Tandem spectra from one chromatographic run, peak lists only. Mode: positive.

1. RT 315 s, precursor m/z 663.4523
663.4547(22)  607.3918(80)
551.3293(86)  495.2659(70)
439.2035(84)  383.1407(78)
383.1035(2)  327.0781(100)
251.0466(18)  233.0363(6)
153.0703(3)  147.1169(9)
105.0703(2)  91.0546(4)
77.0399(2)  57.0707(58)
55.0300(3)  55.0276(2)

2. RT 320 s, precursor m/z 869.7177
869.7194(100)  771.8374(5)
466.5014(5)  427.9427(5)
319.2244(9)  301.3380(5)
184.0736(7)  179.2106(4)
131.9746(4)  109.1020(5)
107.0862(5)  95.0863(11)
85.1020(5)  83.0861(6)
81.0706(7)  71.0864(10)
69.0707(6)  67.0551(10)

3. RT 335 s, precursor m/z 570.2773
570.2781(31)  483.2462(64)
483.1934(1)  465.3027(2)
465.2354(100)  385.2722(3)
198.9748(2)  183.9761(1)
142.9483(12)  124.9378(41)
98.9849(1)  91.0549(1)
88.0401(2)  79.0550(1)
67.0550(1)

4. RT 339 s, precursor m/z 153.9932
142.9735(7)  137.9678(12)
135.9704(6)  130.9778(6)
122.0224(6)  119.9574(28)
117.9599(16)  113.0170(100)
112.9672(16)  112.0183(36)
110.0167(9)  101.0115(55)
99.0065(39)  98.0077(20)
90.0013(81)  89.0025(40)
80.9959(8)  71.9409(22)

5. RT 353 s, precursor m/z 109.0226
109.0228(10)  98.0140(46)
95.0122(14)  89.0086(7)
88.9526(2)  86.0070(100)
84.0035(3)  81.0705(3)
77.0017(12)  74.9983(13)
71.9409(6)  70.9425(3)
67.9965(1)  67.0549(5)
65.9930(3)

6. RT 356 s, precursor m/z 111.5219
107.0131(2)  106.0152(3)
100.0123(4)  98.9617(2)
98.0078(33)  97.0101(60)
89.0025(56)  88.0048(100)
79.9974(2)  78.9993(4)
70.9423(1)  57.9356(2)

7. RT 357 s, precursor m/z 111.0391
106.0153(4)  100.0149(2)
99.0139(3)  98.9618(1)
97.0101(62)  88.0048(100)
87.0047(9)  78.9995(4)
72.9377(1)  57.9355(2)
56.9655(2)

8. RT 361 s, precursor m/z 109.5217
96.0099(13)  90.9484(2)
87.0046(100)  86.0070(5)
77.9994(13)  72.9377(3)

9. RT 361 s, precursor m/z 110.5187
108.9588(2)  106.0152(1)
99.0145(4)  97.0100(8)
96.0098(11)  90.9482(4)
88.0047(15)  87.0046(100)
77.9993(10)  72.9378(6)
55.9352(1)

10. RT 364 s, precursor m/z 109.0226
109.0229(3)  98.0140(5)
95.0123(12)  88.9529(2)
86.0070(100)  77.0018(10)
74.9982(3)  71.9409(1)
70.9424(3)  67.9966(1)
67.0551(1)

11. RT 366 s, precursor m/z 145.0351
145.0356(4)  140.0302(3)
131.9621(1)  122.0196(23)
121.9665(100)  103.9560(14)
99.0445(1)  97.0081(2)
80.9404(2)  78.9978(2)
62.9299(40)

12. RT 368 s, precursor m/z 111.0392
106.0155(3)  100.0139(2)
99.0141(4)  98.9617(1)
97.0101(59)  96.0099(2)
88.0048(100)  87.0047(15)
79.0185(2)  78.9994(5)
77.9995(2)  72.9379(1)
60.0452(4)  57.9356(2)
56.9656(5)

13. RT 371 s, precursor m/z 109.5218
96.0099(13)  90.9482(2)
87.0046(100)  86.0070(5)
77.9994(11)  72.9377(3)

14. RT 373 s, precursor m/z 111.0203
111.0207(2)  106.0154(4)
99.0134(4)  97.0101(63)
96.0098(2)  90.9480(1)
90.0089(1)  88.0048(100)
87.0046(23)  79.0185(2)
78.9992(4)  77.9995(2)
72.9379(1)  69.9944(2)
60.0452(5)  57.9356(1)
56.9656(8)

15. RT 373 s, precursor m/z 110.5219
99.0142(3)  97.0101(9)
96.0099(11)  90.9483(3)
88.0048(17)  87.0046(100)
77.9994(12)  72.9378(5)
56.9655(1)

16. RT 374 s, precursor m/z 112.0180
112.0183(3)  107.0130(4)
101.0115(1)  100.9571(1)
100.0142(1)  98.0078(63)
97.0100(4)  89.0025(100)
88.9531(3)  88.0048(6)
79.9971(3)  77.0135(1)
70.9585(1)  70.9425(8)
59.9310(2)  56.9655(2)

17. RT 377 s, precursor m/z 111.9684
111.9689(2)  107.0128(4)
100.0122(2)  98.0078(64)
97.0102(5)  89.0025(100)
88.9529(4)  88.0048(7)
84.0815(1)  79.9971(3)
77.0134(2)  70.9586(2)
70.9426(9)  59.9309(2)
56.9654(2)

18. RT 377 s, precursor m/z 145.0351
145.0353(5)  140.0301(4)
122.0196(53)  121.9665(100)
120.0244(1)  104.0091(2)
103.9560(11)  99.0446(2)
97.0081(5)  84.9603(2)
80.9403(2)  78.9977(3)
62.9298(38)  60.9873(2)

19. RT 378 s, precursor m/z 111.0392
106.0152(3)  99.0137(3)
98.9616(1)  97.0100(56)
96.0099(2)  90.9481(1)
88.0048(100)  87.0046(18)
79.0185(2)  78.9994(5)
77.9994(2)  60.0452(4)
57.9357(1)  56.9656(6)

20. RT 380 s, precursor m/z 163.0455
163.0461(50)  140.0300(100)
139.9823(87)  138.0344(7)
122.0196(5)  121.9577(3)
116.9666(49)  107.0860(1)
98.9561(8)  84.9603(2)
80.9457(23)

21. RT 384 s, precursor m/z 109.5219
96.0099(14)  90.9481(2)
87.0046(100)  86.0070(4)
77.9994(11)  72.9377(3)

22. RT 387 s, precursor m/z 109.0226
98.0140(4)  95.0122(12)
88.9529(2)  86.0070(100)
84.0035(1)  81.0705(1)
77.0017(10)  74.9983(5)
71.9409(3)  70.9424(3)
67.0550(2)  65.9930(1)

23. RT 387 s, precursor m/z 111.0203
106.0151(5)  99.0146(3)
97.0100(62)  96.0099(4)
90.9480(1)  88.0048(100)
87.0047(28)  79.0188(1)
78.9994(3)  77.9994(3)
72.9379(2)  60.0452(3)
56.9656(4)

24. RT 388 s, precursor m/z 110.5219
108.9587(1)  99.0141(1)
97.0100(10)  96.0098(11)
90.9482(3)  88.0047(17)
87.0046(100)  77.9994(12)
72.9377(4)

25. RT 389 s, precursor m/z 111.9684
111.9688(3)  107.0130(4)
98.0078(61)  97.0101(5)
95.0245(1)  89.0025(100)
88.9530(7)  88.0048(7)
79.9970(5)  70.9425(24)
59.9309(1)  56.9655(1)

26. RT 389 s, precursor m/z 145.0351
145.0355(3)  140.0301(3)
122.0195(51)  121.9665(100)
104.0092(2)  103.9560(12)
99.0445(3)  99.0039(1)
97.0082(5)  84.9602(1)
80.9402(1)  78.9977(2)
62.9298(36)  60.9873(2)

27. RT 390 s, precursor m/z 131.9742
122.0196(100)  113.9634(5)
108.9511(6)  107.9510(8)
104.0090(4)  99.0038(56)
97.0081(12)  90.9038(51)
89.9405(4)  86.0971(82)
86.0602(5)  80.9934(7)
78.9975(5)  72.9378(14)
72.9304(4)

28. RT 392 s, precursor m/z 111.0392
106.0152(3)  99.0141(2)
97.0100(59)  96.0098(2)
90.9481(1)  88.0048(100)
87.0046(15)  79.0185(1)
78.9993(4)  77.9992(1)
72.9377(1)  60.0452(3)
57.9355(1)  56.9656(4)

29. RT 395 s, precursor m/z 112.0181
107.0131(4)  98.0078(57)
97.0102(3)  95.0244(1)
89.0026(100)  88.9530(10)
88.0048(5)  79.9969(4)
70.9425(34)  59.9311(1)

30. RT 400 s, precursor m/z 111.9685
111.9688(6)  107.0131(4)
106.9634(1)  98.0078(67)
97.0100(7)  95.0245(1)
89.0026(100)  88.9530(15)
88.0049(8)  84.0814(2)
79.9971(4)  77.0136(2)
70.9425(41)  59.9311(2)
56.9656(2)

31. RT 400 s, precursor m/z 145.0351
145.0357(3)  140.0301(4)
127.0392(2)  122.0196(88)
121.9665(100)  120.9650(1)
104.0090(2)  103.9560(12)
102.9706(1)  99.0446(13)
97.0081(9)  84.9602(5)
81.0342(1)  80.9402(2)
78.9977(4)  71.0498(3)
62.9298(35)  60.9872(3)

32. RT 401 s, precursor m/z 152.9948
152.9953(2)  129.9792(33)
125.0603(2)  113.9641(2)
111.9688(100)  111.0444(4)
110.0360(2)  107.0857(3)
106.9634(2)  97.0654(3)
93.0704(5)  88.9529(23)
83.0498(11)  81.0342(2)
79.0550(4)  70.9425(74)
67.0549(2)  55.0550(3)

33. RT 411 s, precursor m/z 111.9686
111.9686(6)  107.0129(4)
106.9631(3)  98.0078(65)
97.0101(4)  95.0609(1)
95.0246(2)  89.0025(100)
88.9529(19)  88.0048(8)
84.0813(2)  84.0449(1)
79.9971(3)  77.0133(1)
70.9425(43)  70.0659(2)
56.9656(2)  56.0502(2)

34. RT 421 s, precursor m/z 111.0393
106.0153(4)  98.9619(1)
97.0100(61)  96.0095(1)
94.0293(1)  93.0704(1)
88.0048(100)  87.0047(5)
83.0610(2)  83.0498(1)
79.0185(3)  78.9992(3)
60.0452(5)  57.9356(1)
56.9656(9)  55.0551(2)

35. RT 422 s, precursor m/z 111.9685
111.9686(6)  107.0128(5)
106.9633(3)  98.0078(64)
97.0101(8)  95.0245(3)
89.0025(100)  88.9529(19)
88.0047(8)  84.0814(4)
84.0450(2)  79.9970(3)
77.0133(2)  70.9425(36)
70.0658(2)  68.0501(2)
56.9655(2)  56.0503(2)

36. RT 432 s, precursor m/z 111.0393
106.0152(3)  98.9619(1)
97.0100(63)  94.0294(1)
93.0705(1)  88.0048(100)
87.0047(5)  83.0611(3)
83.0498(2)  82.0531(1)
79.0186(3)  78.9994(3)
74.9760(1)  60.0452(5)
57.9355(1)  56.9656(10)
55.0551(2)  55.0186(1)

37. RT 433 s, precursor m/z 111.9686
111.9686(4)  107.0131(5)
106.9634(3)  98.0078(62)
97.0101(4)  95.0245(4)
89.0025(100)  88.9529(15)
88.0049(7)  84.0814(5)
84.0452(3)  79.9972(3)
77.0135(2)  70.9425(30)
70.0658(2)  68.0502(2)
56.9657(4)  56.0502(3)

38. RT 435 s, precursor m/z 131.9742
131.9750(2)  126.9981(4)
126.9614(2)  122.0196(100)
108.9512(3)  108.9142(7)
107.9510(4)  104.0091(4)
99.0037(60)  97.0082(11)
90.9038(52)  89.9401(2)
87.0448(2)  86.0970(65)
80.9933(4)  78.9976(4)
72.9379(3)  71.9303(2)

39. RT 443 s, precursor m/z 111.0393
106.0152(3)  97.0100(63)
94.0293(1)  93.0703(2)
88.0048(100)  87.0046(6)
83.0609(3)  83.0499(3)
82.0532(1)  79.0185(3)
78.9994(4)  77.0133(1)
74.9759(1)  68.0502(1)
60.0452(6)  57.9357(1)
56.9656(12)  55.0551(2)

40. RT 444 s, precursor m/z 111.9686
111.9688(4)  107.0131(5)
106.9636(2)  98.0078(68)
97.0100(5)  95.0610(3)
95.0247(4)  89.0025(100)
88.9529(15)  88.0047(8)
84.0815(4)  84.0450(3)
77.0135(4)  70.9425(26)
70.0658(2)  68.0502(3)
56.9657(3)  56.0504(3)

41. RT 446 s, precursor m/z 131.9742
126.9245(2)  125.9612(4)
122.0196(100)  108.9143(5)
107.9514(3)  104.0502(2)
104.0091(4)  99.0038(56)
97.0081(10)  90.9038(36)
89.9406(3)  86.0970(58)
86.0606(4)  80.9933(3)
78.9977(5)  72.9377(2)
69.0707(3)  60.9873(3)

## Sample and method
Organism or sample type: Mus musculus
Instrument: Q Exactive Plus
Material: lung tissue
Method: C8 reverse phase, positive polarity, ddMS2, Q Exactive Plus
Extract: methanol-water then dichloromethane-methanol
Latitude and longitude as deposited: 35.19 N, 97.44 W
Treatment: uninfected control
Health: healthy
Dataset: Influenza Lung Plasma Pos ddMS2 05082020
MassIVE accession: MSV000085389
